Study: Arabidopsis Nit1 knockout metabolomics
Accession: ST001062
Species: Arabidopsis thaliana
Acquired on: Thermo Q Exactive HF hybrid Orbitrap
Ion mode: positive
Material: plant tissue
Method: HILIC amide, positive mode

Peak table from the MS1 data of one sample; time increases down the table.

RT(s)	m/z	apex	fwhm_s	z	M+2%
131	192.1055	6.1e5	2	-	-
131	350.1814	5.9e5	6	-	-
131	123.0442	5.7e5	5	-	-
131	174.1127	5.3e5	24	-	-
131	437.1213	5.3e5	5	-	-
131	163.0602	5.1e5	5	-	-
131	151.0755	5.1e5	6	-	-
131	97.0649	4.9e5	5	-	-
131	125.0962	4.9e5	7	-	-
131	179.1432	4.8e5	5	-	-
131	109.0649	4.6e5	9	-	-
131	479.1511	4.4e5	7	-	-
131	123.1169	4.2e5	6	-	-
132	223.0538	4.1e6	4	1	4
132	155.1544	1.5e6	2	-	-
132	121.1013	8.8e5	6	-	-
132	323.1239	5.9e5	23	-	-
132	401.1375	5.6e5	4	-	-
132	95.0856	4.7e5	6	-	-
132	352.1970	4.6e5	6	-	-
132	109.1013	4.4e5	8	-	-
133	102.0550	1.3e6	2	-	-
133	399.1515	1.5e6	5	1	-
133	136.0618	1.3e6	5	-	-
133	101.0599	4.7e5	6	-	-
134	118.0652	2.1e6	5	-	-
134	102.0551	3.2e6	2	-	-
134	133.1013	2.7e6	5	1	-
134	561.1608	2.6e6	8	1	7
134	310.1321	1.7e6	5	1	-
134	137.0962	1.7e6	5	1	-
134	404.1556	1.5e6	6	1	-
134	243.0861	8.3e5	4	-	-
134	156.1021	8.0e5	55	-	-
134	280.1393	7.5e5	4	-	-
134	148.0792	7.5e5	5	-	-
134	207.1018	6.4e5	4	-	-
134	480.1588	6.1e5	7	1	-
134	166.0977	4.7e5	92	-	-
134	153.0911	4.7e5	13	-	-
134	74.0601	4.4e5	4	-	-
135	130.0501	3.9e6	5	-	-
135	92.0370	1.2e6	6	-	-
135	142.1228	8.5e5	24	-	-
135	105.9538	6.2e5	4	-	-
135	135.0805	5.4e5	5	-	-
135	253.0644	5.3e5	4	-	-
135	155.0604	5.3e5	6	-	-
135	124.1123	5.0e5	12	-	-
135	596.1980	4.8e5	6	-	-
135	366.2126	4.7e5	8	-	-
135	103.9556	1.3e6	4	-	-
135	121.9663	1.1e6	5	-	-
135	123.9645	4.1e5	6	-	-
136	359.1704	2.8e6	5	-	-
136	282.1549	8.1e5	6	-	-
136	252.0725	5.9e5	6	-	-
136	197.1174	5.3e5	7	-	-
136	214.1010	5.3e5	8	-	-
137	400.1066	1.8e6	7	1	-
137	366.1188	9.4e5	6	-	-
137	189.0397	9.1e5	40	-	-
137	269.1022	6.2e5	6	1	-
137	360.1741	5.1e5	5	-	-
137	227.1279	5.1e5	5	-	-
137	286.1289	4.7e5	6	-	-
138	167.1544	9.9e5	2	-	-
138	171.1381	8.2e5	5	-	-
138	319.1502	8.0e5	5	-	-
138	266.1600	5.6e5	4	-	-
138	338.1812	4.6e5	6	-	-
139	336.1082	1.5e6	8	-	-
139	327.0935	7.9e5	4	-	-
139	349.1034	5.3e5	5	-	-
139	397.1070	5.0e5	5	-	-
139	128.0707	4.6e5	27	-	-
139	189.0760	4.4e5	5	-	-
139	387.1292	4.3e5	7	-	-
139	419.0678	4.3e5	4	-	-
140	118.0652	2.0e6	5	-	-
140	219.0590	1.5e6	6	1	-
140	106.0500	9.9e5	15	-	-
140	120.0657	5.9e5	25	-	-
140	316.2122	5.1e5	3	-	-
140	365.0494	5.0e5	5	-	-
141	173.0712	2.0e6	5	-	-
141	381.1120	9.5e5	6	-	-
141	274.2745	7.0e5	3	-	-
141	355.1031	6.9e5	8	-	-
141	189.0579	6.8e5	51	-	-
141	291.0835	5.2e5	6	-	-
141	370.0960	1.3e6	9	-	-
141	239.1281	9.6e5	7	1	-
141	146.0603	8.9e5	9	1	-
141	207.0767	5.3e5	6	-	-
142	122.0965	1.1e6	35	-	-
142	124.0871	7.5e5	14	-	-
142	214.0803	7.4e5	11	-	-
142	214.1020	5.8e5	6	-	-
142	216.0949	5.6e5	7	-	-
142	77.0390	5.1e5	16	-	-
142	189.0483	3.7e6	7	1	-
142	418.2076	1.5e6	7	-	-
142	389.0573	1.0e6	10	-	-
142	127.0503	4.3e5	7	-	-
143	130.0653	1.8e6	5	-	-
143	354.1011	6.3e5	7	-	-
144	207.1785	1.1e6	2	-	-
144	130.0652	2.2e6	5	1	-
144	369.1310	1.9e6	7	-	-
144	351.1012	1.7e6	7	1	-
144	223.1331	1.4e6	11	-	-
144	372.1311	1.4e6	7	-	-
144	384.1117	9.7e5	6	1	-
144	274.1409	9.0e5	6	-	-
144	385.1861	8.3e5	5	-	-
144	205.1226	5.8e5	7	-	-
144	159.0952	5.8e5	2	-	-
144	192.0475	5.4e5	6	-	-
144	367.0969	4.4e5	5	-	-
145	88.0758	3.5e6	5	-	-
145	183.0654	2.8e6	6	1	-
145	103.0577	1.8e6	4	-	-
145	160.0759	1.2e6	8	1	-
145	184.0606	7.8e5	18	-	-
145	188.0919	6.4e5	9	-	-
145	383.0741	5.1e5	6	-	-
145	345.1447	4.2e5	6	-	-
145	316.2122	1.2e6	2	-	-
145	124.0871	8.2e5	9	-	-
146	118.0652	2.8e6	6	-	-
147	132.1020	5.2e5	4	-	-
147	214.1013	5.1e5	13	-	-
147	254.1600	3.5e6	5	1	-
148	237.1335	9.3e5	5	1	-
148	88.0758	3.7e6	5	-	-
148	191.1432	3.6e6	5	1	-
148	118.0652	3.3e6	4	-	-
148	242.0872	2.6e6	48	-	-
148	257.1022	2.1e6	4	1	-
148	133.1013	1.5e6	4	-	-
148	145.0497	1.5e6	9	-	-
148	137.0962	1.4e6	3	-	-
148	316.1394	1.4e6	7	1	-
148	91.0544	1.4e6	12	-	-
148	85.0285	1.2e6	9	-	-
148	97.0286	1.2e6	9	-	-
148	464.2129	8.2e5	3	-	-
148	109.0432	8.1e5	4	-	-
148	155.0703	7.8e5	6	-	-
148	163.0602	7.4e5	9	-	-
148	123.9409	7.3e5	15	-	-
148	117.0369	6.4e5	2	-	-
148	354.1339	5.9e5	7	-	-
148	176.0707	5.7e5	10	-	-
148	179.0704	5.3e5	6	-	-
148	275.0893	4.8e5	5	-	-
148	109.0456	4.6e5	5	-	-
148	149.1366	1.6e6	3	-	-
148	151.1400	7.0e5	2	-	-
149	266.1601	1.1e6	5	-	-
149	330.1044	6.9e5	4	-	-
149	388.2330	4.8e5	6	-	-
150	164.0741	2.6e6	2	-	-
150	209.1538	2.0e6	12	1	-
150	116.0707	1.6e6	34	-	-
150	388.2004	1.6e6	6	1	-
150	271.1655	1.1e6	17	-	-
150	106.0500	1.0e6	12	-	-
150	364.1970	9.0e5	6	-	-
150	101.0599	7.0e5	5	-	-
150	223.0538	6.7e5	4	-	-
150	274.2743	5.1e5	6	-	-
151	431.3928	3.1e6	2	1	-
151	104.0455	1.2e6	1	-	-
151	103.1312	9.2e5	10	-	-
152	299.1012	5.4e5	5	-	-
152	285.1337	4.6e5	5	-	-
152	369.1911	8.6e5	6	-	-
152	373.1430	7.8e5	7	1	-
152	285.0972	7.2e5	6	1	-
152	139.1231	4.9e5	2	-	-
152	383.1453	4.8e5	9	-	-
152	266.0331	4.7e5	10	-	-
153	118.0652	2.1e6	3	-	-
153	88.0758	3.5e6	4	-	-
153	302.1237	2.8e6	5	1	-
153	281.1597	2.6e6	4	1	-
153	119.1068	1.9e6	5	1	-
153	119.1259	8.7e5	2	-	-
154	403.3613	2.4e6	2	1	-
154	192.0656	2.7e6	5	1	-
154	118.0652	2.1e6	7	-	-
154	128.1434	1.7e6	4	1	-
154	165.1275	1.6e6	5	-	-
154	387.2017	1.5e6	5	-	-
154	189.1275	1.1e6	5	-	-
154	183.1381	8.6e5	4	-	-
154	321.1083	5.7e5	5	-	-
154	425.1575	5.7e5	4	-	-
154	125.0962	4.3e5	14	-	-
155	417.1329	2.4e6	6	1	-
155	237.1123	2.1e6	6	1	-
155	107.0856	8.9e5	6	-	-
155	146.0603	7.8e5	7	-	-
155	123.0805	5.8e5	6	-	-
155	234.1338	5.8e5	6	-	-
155	149.0962	5.6e5	5	-	-
155	221.1174	5.5e5	9	-	-
155	147.1169	5.5e5	4	-	-
155	167.1068	4.5e5	7	-	-
155	121.1013	4.4e5	6	-	-
155	100.8785	4.6e5	2	-	-
155	338.3420	4.3e5	6	-	-
156	266.2441	2.7e6	2	-	-
156	103.1248	1.8e6	3	-	-
156	103.3999	5.4e5	3	-	-
156	146.1176	2.3e6	2	-	-
156	214.1488	8.2e5	2	-	-
157	214.1009	6.8e5	14	-	-
157	77.0389	6.3e5	8	-	-
158	375.3300	2.7e6	3	-	-
158	371.2068	1.4e6	11	1	-
158	318.0976	5.5e5	6	-	-
158	125.1075	5.2e5	14	-	-
158	359.1704	1.3e6	7	1	-
158	535.1814	1.1e6	6	1	-
158	336.1081	1.0e6	8	-	-
158	133.1013	9.7e5	5	-	-
158	252.1092	7.4e5	5	-	-
158	387.1217	7.1e5	6	-	-
158	808.3028	6.2e5	7	1	-
158	342.2126	4.8e5	5	-	-
159	88.0759	3.3e6	4	-	-
160	130.0652	2.4e6	2	1	-
160	207.0767	3.3e6	4	1	6
160	288.1445	3.0e6	5	1	-
160	178.0898	1.9e6	12	-	-
160	350.2177	1.6e6	4	1	-
160	129.1023	1.5e6	32	-	-
160	197.1174	8.2e5	7	1	-
160	205.1225	7.4e5	5	1	-
161	254.1600	2.6e6	7	1	-
161	170.0813	9.7e5	4	-	-
161	176.1470	6.6e5	2	-	-
161	275.0889	4.2e5	7	-	-
161	237.1334	7.6e5	6	-	-
161	83.0605	1.3e6	7	-	-
161	132.1020	8.3e5	3	-	-
162	214.1015	6.7e5	12	-	-
162	77.0390	5.9e5	11	-	-
162	88.1122	1.5e6	2	-	-
163	247.1079	3.9e6	9	1	-
163	128.0529	2.6e6	2	-	-
163	103.0577	1.4e6	6	-	-
163	341.1711	9.4e5	6	-	-
163	260.0625	8.0e5	14	-	-
163	278.1237	6.5e5	7	-	-
163	239.1281	6.0e5	7	-	-
163	181.0860	5.0e5	4	-	-
163	153.0911	4.2e5	18	-	-
163	146.1540	5.3e5	3	-	-
164	118.0652	2.2e6	8	-	-
164	132.0656	5.1e5	5	-	-
164	104.0456	2.5e6	2	-	-
164	173.0711	6.5e5	6	-	-
164	114.0551	4.6e5	6	-	-
165	352.1506	2.9e6	6	1	-
165	245.0957	6.2e5	8	-	-
166	80.1342	2.1e6	2	-	-
166	111.0918	1.4e6	15	-	-
167	508.1542	3.2e6	7	1	-
167	387.2017	1.7e6	9	-	-
167	223.1331	1.4e6	14	-	-
167	124.0871	1.2e6	16	-	-
167	131.0638	8.6e5	2	-	-
167	161.0632	6.0e5	13	-	-
167	561.1608	5.4e5	10	-	-
168	156.1384	2.0e6	6	1	-
168	111.0917	1.9e6	2	-	-
168	113.1074	9.5e5	3	-	-
169	145.0795	5.9e5	2	-	-
169	214.1016	6.1e5	4	-	-
170	88.0758	3.5e6	3	-	-
170	118.1227	2.6e6	3	1	-
170	362.1449	1.9e6	5	1	-
170	183.0654	1.6e6	5	1	-
170	84.0445	1.2e6	48	-	-
170	282.1550	4.1e5	10	-	-
171	371.1275	3.3e6	4	1	-
171	196.0641	3.0e6	76	-	-
171	478.1436	3.0e6	6	1	-
171	111.0918	2.8e6	5	1	-
171	418.2075	2.6e6	6	1	-
171	139.9148	2.0e6	32	-	-
171	322.0772	2.0e6	17	-	-
171	129.1023	1.9e6	5	1	-
171	354.0680	1.5e6	4	1	9
171	124.0871	1.4e6	3	-	-
171	401.1382	1.3e6	5	1	-
171	92.0370	1.1e6	5	-	-
171	114.1279	1.1e6	3	-	-
171	280.1030	1.0e6	11	1	-
171	192.0505	9.9e5	19	-	-
171	240.8663	6.5e5	15	-	-
171	296.1707	6.1e5	6	-	-
171	224.8926	5.5e5	12	-	-
171	221.1174	5.2e5	5	-	-
171	270.0975	5.1e5	9	-	-
171	245.0659	4.8e5	9	-	-
171	214.0803	5.6e5	3	-	-
172	97.0762	1.5e6	19	-	-
172	88.0758	3.5e6	7	-	-
172	298.1863	3.5e6	5	1	-
172	398.1384	1.2e6	5	1	-
173	144.9823	4.0e6	10	-	-
173	368.1278	3.1e6	6	1	-
173	281.1597	1.5e6	6	-	-
173	119.1068	1.4e6	5	-	-
173	189.0482	9.4e5	4	-	-
174	142.0976	1.0e6	2	-	-
174	388.2004	6.5e5	6	1	-
174	351.1007	5.7e5	4	-	-
174	310.1497	4.2e5	8	-	-
174	796.2348	4.2e5	8	-	-
175	77.0389	5.4e5	5	-	-
175	225.0863	2.0e6	8	-	-
175	181.0860	4.9e5	10	-	-
176	432.1868	3.6e6	10	-	-
176	147.0442	2.7e6	5	-	-
176	347.0612	2.0e6	11	1	-
176	376.1968	1.8e6	8	-	-
176	219.1128	1.5e6	2	-	-
176	795.2320	1.2e6	8	-	-
176	207.0747	1.1e6	8	-	-
176	427.0826	7.7e5	9	1	-
176	410.1142	6.9e5	9	-	-
176	225.0167	6.9e5	5	-	-
176	207.0503	6.6e5	5	-	-
176	225.0965	6.5e5	9	-	-
176	811.2059	5.5e5	4	-	-
176	225.1401	5.1e5	5	-	-
176	200.0920	4.7e5	4	-	-
176	193.0497	4.6e5	8	-	-
176	232.1197	1.4e6	33	-	-
177	130.0863	1.5e6	1	-	-
177	386.1211	4.0e6	10	-	-
177	409.1109	3.7e6	10	-	-
177	119.0493	2.4e6	7	1	-
177	91.0543	2.0e6	10	-	-
177	388.1325	1.9e6	10	1	-
177	192.0420	1.1e6	9	-	-
177	97.0286	8.6e5	6	-	-
177	190.1076	7.9e5	4	-	-
177	179.0704	7.0e5	3	-	-
177	433.1901	6.6e5	10	-	-
177	242.1028	6.5e5	7	-	-
177	101.0367	6.4e5	8	-	-
177	366.2125	6.2e5	9	1	-
177	224.0682	5.8e5	9	-	-
177	229.2574	5.7e5	8	-	-
177	221.0079	5.6e5	6	-	-
177	210.0525	5.3e5	7	-	-
177	149.0236	5.1e5	10	-	-
177	148.0475	4.6e5	4	-	-
178	228.0831	5.6e5	6	-	-
178	790.2761	4.2e5	2	1	-
179	216.0954	5.1e5	8	-	-
180	214.1018	6.9e5	13	-	-
180	236.0739	6.7e5	25	-	-
180	77.0390	6.0e5	6	-	-
180	219.0483	4.9e5	2	-	-
180	124.0871	1.9e6	10	-	-
181	400.1065	2.0e6	5	1	-
181	598.2501	1.2e6	9	1	7
181	568.2396	1.1e6	7	1	-
181	417.1329	9.2e5	5	1	-
181	380.1040	7.7e5	9	1	-
181	225.0554	4.4e5	4	-	-
181	225.1365	4.2e5	2	-	-
181	175.0756	1.3e6	7	-	-
181	235.0968	6.4e5	7	1	-
181	205.0863	4.3e5	4	-	-
181	187.0756	4.2e5	5	-	-
182	84.0445	1.4e6	12	-	-
182	145.0795	2.5e6	3	-	-
182	274.0922	1.3e6	8	1	-
182	343.0888	1.3e6	7	-	-
182	141.0408	1.2e6	5	-	-
182	195.0653	1.0e6	7	-	-
182	341.1387	9.1e5	9	-	-
182	137.0599	7.3e5	9	-	-
182	197.1173	5.2e5	8	-	-
182	143.0816	4.8e5	5	-	-
183	95.0856	2.7e6	2	-	-
183	370.0959	2.1e6	6	1	-
183	214.1452	6.5e5	2	-	-
183	296.1705	6.0e5	7	-	-
183	118.0652	2.3e6	14	-	-
184	95.0856	3.5e6	3	-	-
